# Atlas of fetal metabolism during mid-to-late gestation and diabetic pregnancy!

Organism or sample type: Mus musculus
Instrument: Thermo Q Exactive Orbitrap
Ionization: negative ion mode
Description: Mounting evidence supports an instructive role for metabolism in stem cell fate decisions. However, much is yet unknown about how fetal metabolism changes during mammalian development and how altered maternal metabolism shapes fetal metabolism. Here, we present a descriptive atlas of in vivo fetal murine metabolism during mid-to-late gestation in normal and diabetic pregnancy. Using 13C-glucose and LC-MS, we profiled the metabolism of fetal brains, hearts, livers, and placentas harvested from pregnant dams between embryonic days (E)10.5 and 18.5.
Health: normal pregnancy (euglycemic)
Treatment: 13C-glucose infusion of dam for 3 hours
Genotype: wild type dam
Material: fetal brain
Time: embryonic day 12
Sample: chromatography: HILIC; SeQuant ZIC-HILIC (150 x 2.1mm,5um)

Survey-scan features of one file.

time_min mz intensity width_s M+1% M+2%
10.63 392.901 2.1e4 26 - -
10.63 515.922 2.1e4 13 - -
10.63 547.933 2.0e4 17 - -
10.63 512.920 1.7e4 17 - -
10.63 694.045 1.6e4 17 - -
10.63 564.907 1.5e4 17 - -
10.69 191.047 1.4e5 34 - -
10.69 131.024 1.3e5 20 - -
10.69 190.991 1.1e5 37 - -
10.69 177.021 9.5e4 20 - -
10.69 132.028 6.2e4 20 - -
10.69 190.949 5.9e4 23 - -
10.69 193.055 5.3e4 30 - -
10.69 290.966 5.1e4 20 - -
10.69 522.938 4.8e4 20 - -
10.69 192.050 4.3e4 17 - -
10.69 183.029 4.2e4 30 - -
10.69 86.031 3.9e4 20 - -
10.69 178.024 3.1e4 17 - -
10.69 360.022 2.8e4 13 - -
10.69 200.992 2.5e4 20 - -
10.69 407.005 2.1e4 17 - -
10.69 194.058 1.6e4 34 - -
10.69 292.973 1.6e4 17 - -
10.69 463.996 1.4e4 20 - -
10.69 310.965 1.4e4 23 - -
10.69 112.997 1.2e4 457 - -
10.74 112.010 2.1e5 27 - -
10.74 372.968 1.6e5 23 32 -
10.74 113.014 1.4e5 27 - -
10.74 296.998 1.2e5 23 - -
10.74 366.024 1.1e5 20 36 -
10.74 87.007 1.0e5 33 - -
10.74 230.998 9.3e4 23 - -
10.74 212.988 9.2e4 23 - -
10.74 293.996 7.6e4 23 22 19
10.74 526.907 7.4e4 30 46 23
10.74 213.000 7.1e4 27 - -
10.74 372.044 7.0e4 17 - -
10.74 374.975 5.4e4 23 37 -
10.74 604.066 5.0e4 17 52 50
10.74 114.017 4.5e4 30 - -
10.74 298.002 4.1e4 23 - -
10.74 371.972 4.1e4 23 - -
10.74 214.994 3.7e4 20 - -
10.74 610.086 3.5e4 17 - -
10.74 213.991 3.5e4 20 - -
10.74 233.005 3.2e4 23 - -
10.74 232.001 2.9e4 20 - -
10.74 189.039 2.8e4 33 - -
10.74 214.003 2.6e4 34 - -
10.74 607.076 2.5e4 17 - -
10.74 182.508 2.5e4 13 - -
10.74 526.924 2.4e4 37 - -
10.74 215.007 2.3e4 41 - -
10.74 299.005 2.1e4 27 - -
10.74 247.008 2.1e4 13 - -
10.74 252.980 2.0e4 27 - -
10.74 246.976 1.9e4 13 - -
10.74 450.945 1.9e4 20 - -
10.74 609.083 1.9e4 13 - -
10.74 129.998 1.3e4 497 - -
10.74 232.996 1.2e4 16 - -
10.79 262.055 9.5e4 23 14 -
10.79 182.987 6.8e4 16 - -
10.79 191.054 4.5e4 17 - -
10.79 192.993 4.3e4 23 - -
10.79 369.034 4.2e4 13 - -
10.79 191.030 3.9e4 27 - -
10.79 190.982 3.9e4 23 - -
10.79 191.990 3.7e4 23 - -
10.79 193.052 3.5e4 27 - -
10.79 368.031 3.5e4 13 - -
10.79 191.001 3.4e4 23 - -
10.79 217.014 3.0e4 20 - -
10.79 88.010 2.8e4 27 - -
10.79 190.945 1.8e4 20 - -
10.79 193.007 1.3e4 20 - -
10.85 345.007 1.8e5 30 - -
10.85 168.989 3.1e4 23 - -
10.85 192.012 3.1e4 37 - -
10.85 192.029 2.6e4 37 - -
10.85 154.964 2.4e4 23 - -
10.85 310.977 2.0e4 27 - -
10.91 341.997 1.2e5 30 30 -
10.91 182.936 8.9e4 55 - -
10.91 402.008 8.9e4 23 12 -
10.91 175.023 8.8e4 23 - -
10.91 260.474 7.8e4 23 20 -
10.91 191.044 5.1e4 48 - -
10.91 344.003 3.7e4 23 - -
10.91 360.969 3.3e4 55 30 -
10.91 493.450 2.9e4 20 - -
10.91 171.999 2.5e4 30 - -
10.91 139.997 2.1e4 20 - -
10.91 504.438 2.0e4 17 - -
10.91 366.989 2.0e4 31 - -
10.91 209.008 2.0e4 13 - -
10.91 519.922 1.4e4 13 - -
10.91 170.494 1.1e4 20 - -
10.91 185.055 1.1e4 84 - -
10.96 503.943 2.1e5 23 - -
10.96 264.974 1.0e5 23 20 -
10.96 525.923 4.1e4 27 - -
10.96 484.984 3.7e4 20 35 -
10.96 139.013 3.7e4 17 - -
10.96 192.052 3.3e4 30 - -
10.96 272.971 3.3e4 23 - -
10.96 183.002 3.3e4 23 - -
10.96 486.991 3.2e4 20 - -
10.96 252.467 3.1e4 27 - -
10.96 300.456 3.1e4 24 - -
10.96 521.954 2.6e4 20 - -
10.96 234.982 2.5e4 40 - -
10.96 579.951 2.2e4 20 - -
10.96 244.045 2.2e4 27 - -
10.96 525.940 1.9e4 24 - -
10.96 254.911 1.7e4 59 - -
10.96 601.932 1.7e4 24 - -
10.96 363.979 1.5e4 20 - -
11.02 402.054 7.7e4 17 - -
11.02 503.958 5.6e4 27 - -
11.02 205.033 4.0e4 23 - -
11.02 130.031 2.6e4 14 - -
11.02 128.070 1.4e4 55 - -
11.02 623.901 1.1e4 27 - -
11.07 286.066 7.8e4 20 - -
11.07 326.059 6.8e4 17 - -
11.07 189.123 3.5e4 20 - -
11.07 348.040 2.3e4 17 - -
11.07 180.951 1.8e4 120 - -
11.07 204.032 1.2e4 14 - -
11.13 248.022 3.2e4 27 - -
11.13 251.040 2.2e4 28 - -
11.13 182.942 2.2e4 85 - -
11.13 94.969 1.3e4 28 - -
11.19 422.085 1.2e5 17 23 11
11.19 116.981 4.6e4 24 - -
11.19 444.067 1.3e4 17 - -
11.19 79.955 1.3e4 418 - -
11.24 131.081 1.5e5 28 8 -
11.24 161.007 9.4e4 17 - -
11.24 247.962 6.7e4 17 - -
11.24 196.927 2.6e4 87 - -
11.24 336.055 2.4e4 21 - -
11.24 149.985 2.4e4 17 - -
11.24 386.031 2.1e4 25 - -
11.24 269.944 1.9e4 14 - -
11.24 305.046 1.7e4 21 - -
11.24 167.942 1.2e4 76 - -
11.30 182.956 8.0e4 79 - -
11.30 136.960 3.7e4 97 - -
11.30 197.008 1.6e4 14 - -
11.30 260.891 1.3e4 73 - -
11.36 238.868 1.9e5 25 - -
11.36 237.870 1.7e5 25 - -
11.36 234.871 1.7e5 25 - -
11.36 239.870 1.1e5 25 - -
11.36 242.871 1.0e5 25 - -
11.36 236.869 9.9e4 25 - -
11.36 162.892 5.8e4 25 - -
11.36 318.846 4.2e4 21 - -
11.36 160.891 4.0e4 28 - -
11.36 159.892 3.7e4 28 - -
11.36 156.893 3.2e4 28 - -
11.36 316.845 2.7e4 25 - -
11.36 315.847 2.6e4 25 - -
11.36 164.894 2.3e4 28 - -
11.36 312.847 2.3e4 21 - -
11.36 161.892 2.3e4 28 - -
11.36 411.087 2.2e4 76 - -
11.36 158.891 2.1e4 25 - -
11.36 314.846 2.0e4 14 - -
11.36 317.847 1.7e4 21 - -
11.36 241.868 1.3e4 21 - -
11.42 302.050 2.7e4 18 - -
11.42 192.918 2.4e4 83 - -
11.42 320.849 1.4e4 21 - -
11.42 163.997 1.2e4 21 - -
11.42 208.933 1.2e4 17 - -
11.48 182.897 4.9e4 32 - -
11.54 585.044 1.4e5 18 20 -
11.54 218.029 1.2e5 18 - -
11.54 582.034 8.8e4 18 43 -
11.54 601.006 5.8e4 18 31 -
11.54 220.036 5.0e4 18 - -
11.54 497.062 4.3e4 21 - -
11.54 584.040 4.1e4 21 - -
11.54 219.032 4.0e4 14 - -
11.54 252.923 3.4e4 55 - -
11.54 174.039 2.5e4 35 - -
11.54 156.003 2.2e4 21 - -
11.54 622.988 2.2e4 18 - -
11.54 148.051 1.2e4 14 - -
11.54 234.912 1.1e4 63 - -
11.60 289.008 3.0e4 18 - -
11.60 187.119 2.5e4 28 - -
11.65 271.471 1.1e5 31 30 -
11.65 524.990 3.5e4 31 53 -
11.65 233.029 3.4e4 18 - -
